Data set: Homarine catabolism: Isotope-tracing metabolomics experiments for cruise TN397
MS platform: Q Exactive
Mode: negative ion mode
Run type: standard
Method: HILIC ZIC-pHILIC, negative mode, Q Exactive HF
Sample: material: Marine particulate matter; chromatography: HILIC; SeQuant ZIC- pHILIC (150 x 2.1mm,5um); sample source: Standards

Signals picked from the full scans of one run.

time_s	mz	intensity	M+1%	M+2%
790	256.9467	4.4e4	-	-
791	61.0359	1.3e5	-	-
792	165.0408	6.0e4	-	-
793	61.0368	8.5e4	-	-
793	82.0480	4.6e4	-	-
793	100.9981	4.0e4	-	-
794	92.0324	1.2e5	-	-
794	211.0735	5.2e4	-	-
795	86.0236	4.4e5	-	-
795	213.0890	8.9e4	-	-
796	95.9790	3.0e5	-	-
796	230.1047	6.4e4	-	-
796	243.1000	5.3e4	-	-
796	229.0843	4.4e4	-	-
796	239.1056	4.2e4	-	-
796	96.0443	7.1e4	-	-
796	177.0412	6.2e4	-	-
796	123.0666	5.3e4	-	-
797	79.0290	1.0e5	-	-
797	226.9119	4.7e4	-	-
798	165.0186	7.9e4	-	-
798	108.0322	5.1e4	-	-
799	291.1089	2.7e5	-	-
799	133.9842	1.2e5	-	-
801	61.0272	1.1e5	-	-
801	61.0431	6.0e4	-	-
802	214.0805	1.0e5	-	-
802	116.0060	4.3e4	-	-
803	83.9930	5.2e4	-	-
804	61.0172	4.7e5	-	-
804	71.0127	1.8e5	-	-
804	160.0621	1.3e5	-	-
804	237.1243	7.9e4	-	-
804	228.0697	5.7e4	-	-
804	180.0773	5.1e4	-	-
804	93.0194	4.6e4	-	-
804	170.0466	4.0e4	-	-
805	191.0933	1.0e5	-	-
805	137.0540	7.4e4	-	-
805	141.0296	7.2e4	-	-
805	146.0464	6.7e4	-	-
805	176.0459	6.0e4	-	-
805	178.0727	5.7e4	-	-
805	211.0735	5.6e4	-	-
805	119.0433	5.1e4	-	-
806	94.9631	5.4e4	-	-
807	134.0166	2.0e5	-	-
807	95.0603	8.4e4	-	-
808	61.0270	7.6e4	-	-
808	162.0301	7.2e4	-	-
808	158.0352	6.7e4	-	-
808	121.0590	6.4e4	-	-
808	157.0113	5.7e4	-	-
808	137.0711	5.4e4	-	-
808	115.0050	4.5e4	-	-
809	76.0028	2.6e5	-	-
809	110.0430	1.9e5	-	-
809	140.0456	1.7e5	-	-
809	204.0887	8.7e4	-	-
809	100.0029	8.6e4	-	-
809	116.0343	8.2e4	-	-
809	112.0142	8.2e4	-	-
809	129.0296	8.1e4	-	-
809	169.0513	8.0e4	-	-
809	124.0587	6.3e4	-	-
809	135.0190	5.8e4	-	-
809	172.0703	5.5e4	-	-
809	218.1045	4.3e4	-	-
810	186.0779	3.0e5	-	-
810	94.0287	1.8e5	-	-
810	198.0781	1.8e5	-	-
810	123.0190	1.4e5	-	-
810	156.0559	9.5e4	-	-
810	132.0193	8.4e4	-	-
810	177.0411	5.3e4	-	-
810	172.0510	5.2e4	-	-
811	160.0509	2.0e5	-	-
811	135.0554	1.8e5	-	-
811	173.0462	1.6e5	-	-
811	120.0193	1.4e5	-	-
811	158.0464	1.3e5	-	-
811	165.0775	1.2e5	-	-
811	61.0359	1.1e5	-	-
811	158.0715	8.7e4	-	-
811	117.0448	7.5e4	-	-
811	119.0353	7.3e4	-	-
811	205.0728	6.9e4	-	-
811	126.0299	6.7e4	-	-
811	176.0823	6.1e4	-	-
811	147.0555	5.9e4	-	-
811	226.0733	5.5e4	-	-
811	149.0825	5.2e4	-	-
811	201.0889	4.7e4	-	-
812	118.0400	5.5e5	-	-
812	90.0086	5.4e5	-	-
812	93.0083	4.7e5	-	-
812	171.0669	4.4e5	-	-
812	89.0134	2.2e5	-	-
812	190.0729	1.5e5	-	-
812	119.0604	1.4e5	-	-
